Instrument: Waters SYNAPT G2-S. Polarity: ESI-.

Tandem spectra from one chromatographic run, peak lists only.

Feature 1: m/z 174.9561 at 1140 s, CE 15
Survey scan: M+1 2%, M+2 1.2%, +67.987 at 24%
strong (>30%): 75.8102 87.3179 140.9439

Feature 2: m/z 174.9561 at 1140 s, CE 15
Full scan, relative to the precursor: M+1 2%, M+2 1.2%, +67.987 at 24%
strong (>30%): 91.0736

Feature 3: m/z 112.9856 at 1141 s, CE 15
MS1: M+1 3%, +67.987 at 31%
strong (>30%): 59.6937 80.4792 83.9681 91.4822

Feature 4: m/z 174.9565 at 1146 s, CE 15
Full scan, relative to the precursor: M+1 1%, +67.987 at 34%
strong (>30%): 77.4551 100.8168 130.9670
medium (5-30%): 121.6128

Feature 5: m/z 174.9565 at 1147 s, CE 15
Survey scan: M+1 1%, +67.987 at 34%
strong (>30%): 118.9677 138.9359

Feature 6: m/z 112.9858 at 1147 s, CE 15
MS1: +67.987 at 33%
strong (>30%): 71.9731 92.0835 100.4986

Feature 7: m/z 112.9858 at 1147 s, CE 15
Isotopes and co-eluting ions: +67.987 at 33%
strong (>30%): 61.9590 64.1350

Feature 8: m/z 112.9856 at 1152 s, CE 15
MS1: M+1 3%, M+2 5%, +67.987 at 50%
strong (>30%): 88.8770

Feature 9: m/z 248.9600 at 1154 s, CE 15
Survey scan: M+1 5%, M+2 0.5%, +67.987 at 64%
strong (>30%): 60.0641 117.8814 120.8912 167.2129 172.1699 177.9163 216.8691

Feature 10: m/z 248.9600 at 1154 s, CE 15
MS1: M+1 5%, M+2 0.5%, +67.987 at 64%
strong (>30%): 84.9909 158.9068 174.9261 178.8587 206.8493 223.0880

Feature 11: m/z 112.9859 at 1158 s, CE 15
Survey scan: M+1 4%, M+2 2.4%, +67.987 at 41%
strong (>30%): 63.1096 99.9275

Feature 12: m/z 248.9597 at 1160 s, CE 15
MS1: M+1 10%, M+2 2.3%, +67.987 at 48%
strong (>30%): 55.1799 129.6091 148.9001 204.7322

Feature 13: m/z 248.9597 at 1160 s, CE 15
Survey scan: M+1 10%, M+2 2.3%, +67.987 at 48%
strong (>30%): 83.0249 121.1275 136.9305 138.9522 157.9278

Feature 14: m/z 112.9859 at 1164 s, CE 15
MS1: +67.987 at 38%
strong (>30%): 57.0722 96.0221 103.9064
medium (5-30%): 100.9350

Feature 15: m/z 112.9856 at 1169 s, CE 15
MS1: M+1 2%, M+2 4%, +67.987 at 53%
strong (>30%): 71.7176 94.4831

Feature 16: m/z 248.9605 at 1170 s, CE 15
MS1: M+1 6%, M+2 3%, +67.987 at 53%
strong (>30%): 70.6975 78.9577 92.5214 136.7627 168.8911 236.4751

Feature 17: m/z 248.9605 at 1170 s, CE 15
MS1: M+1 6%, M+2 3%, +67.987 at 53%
strong (>30%): 131.5268 134.2727 158.9213 230.8616

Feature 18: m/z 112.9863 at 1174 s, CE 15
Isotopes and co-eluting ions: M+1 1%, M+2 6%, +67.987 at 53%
strong (>30%): 94.4895

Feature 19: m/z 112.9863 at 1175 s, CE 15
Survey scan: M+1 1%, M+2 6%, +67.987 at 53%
strong (>30%): 75.2396

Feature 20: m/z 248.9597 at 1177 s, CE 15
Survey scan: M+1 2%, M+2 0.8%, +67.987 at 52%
strong (>30%): 56.9073 80.4577 100.0087

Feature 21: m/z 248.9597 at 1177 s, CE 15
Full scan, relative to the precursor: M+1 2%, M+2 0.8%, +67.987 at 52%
strong (>30%): 136.9307

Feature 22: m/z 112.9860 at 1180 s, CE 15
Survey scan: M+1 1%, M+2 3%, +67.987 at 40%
strong (>30%): 72.1951

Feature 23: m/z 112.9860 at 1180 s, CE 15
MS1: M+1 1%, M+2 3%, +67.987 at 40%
strong (>30%): 74.8058

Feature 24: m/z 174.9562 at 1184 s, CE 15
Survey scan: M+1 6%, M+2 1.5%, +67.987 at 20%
strong (>30%): 130.9670

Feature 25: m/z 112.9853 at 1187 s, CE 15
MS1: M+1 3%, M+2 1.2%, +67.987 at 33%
strong (>30%): 108.5025

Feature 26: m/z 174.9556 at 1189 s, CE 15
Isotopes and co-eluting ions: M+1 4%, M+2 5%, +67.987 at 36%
strong (>30%): 54.4834 63.4487 68.5880 118.9638 130.9651 144.7007
medium (5-30%): 86.9745

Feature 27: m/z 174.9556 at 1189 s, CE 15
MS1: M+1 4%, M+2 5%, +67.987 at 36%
strong (>30%): 87.1505 130.9687
medium (5-30%): 102.9703

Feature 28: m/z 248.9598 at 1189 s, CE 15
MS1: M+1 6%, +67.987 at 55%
strong (>30%): 51.6585 68.6675 96.5863 99.2270 148.9007 158.3225 169.5444 177.6396 202.1161 216.6452
medium (5-30%): 187.8800

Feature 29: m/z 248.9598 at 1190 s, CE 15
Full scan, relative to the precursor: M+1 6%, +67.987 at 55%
strong (>30%): 148.9006 156.9099 158.8866 187.9309 196.9172 234.9369

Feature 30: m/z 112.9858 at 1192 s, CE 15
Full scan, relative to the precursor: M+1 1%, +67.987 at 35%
strong (>30%): 58.6901 67.5043

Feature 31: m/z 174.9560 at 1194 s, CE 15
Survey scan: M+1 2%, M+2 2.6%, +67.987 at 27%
strong (>30%): 72.5644 74.6081 95.1785 118.9977 130.9655
medium (5-30%): 73.0136 151.4367 151.5975

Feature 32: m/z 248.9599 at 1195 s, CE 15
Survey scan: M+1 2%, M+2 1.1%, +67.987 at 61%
strong (>30%): 96.8904 97.9441 112.9852 125.1241 139.9613 221.1593 247.0633

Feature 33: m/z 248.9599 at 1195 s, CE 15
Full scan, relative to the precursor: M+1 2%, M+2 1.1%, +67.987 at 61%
strong (>30%): 121.0301 180.9215 216.9090

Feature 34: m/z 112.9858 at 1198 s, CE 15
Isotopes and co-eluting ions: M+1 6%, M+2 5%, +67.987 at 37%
strong (>30%): 61.0769 81.8834 104.5918

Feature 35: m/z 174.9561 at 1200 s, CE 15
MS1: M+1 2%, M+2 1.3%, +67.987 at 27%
strong (>30%): 79.0722 86.2410 122.8796 130.9656

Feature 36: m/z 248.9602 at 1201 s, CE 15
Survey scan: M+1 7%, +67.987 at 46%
strong (>30%): 92.9317 232.9145 234.8410 237.1139 240.0856 242.2428

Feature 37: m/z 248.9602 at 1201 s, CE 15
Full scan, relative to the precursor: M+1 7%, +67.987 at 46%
strong (>30%): 134.0243 142.8958 180.9124 181.9170 204.8541

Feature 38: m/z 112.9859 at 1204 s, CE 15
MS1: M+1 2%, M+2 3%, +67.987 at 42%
strong (>30%): 57.8345 88.1108

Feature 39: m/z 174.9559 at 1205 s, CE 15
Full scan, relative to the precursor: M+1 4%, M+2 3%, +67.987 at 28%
strong (>30%): 69.6033 86.9770 165.2619
medium (5-30%): 77.6088 86.9736 126.0509

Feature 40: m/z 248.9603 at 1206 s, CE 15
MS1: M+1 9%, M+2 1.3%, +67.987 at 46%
strong (>30%): 81.8916 112.9878 114.9828 152.8996 170.9376 234.8320
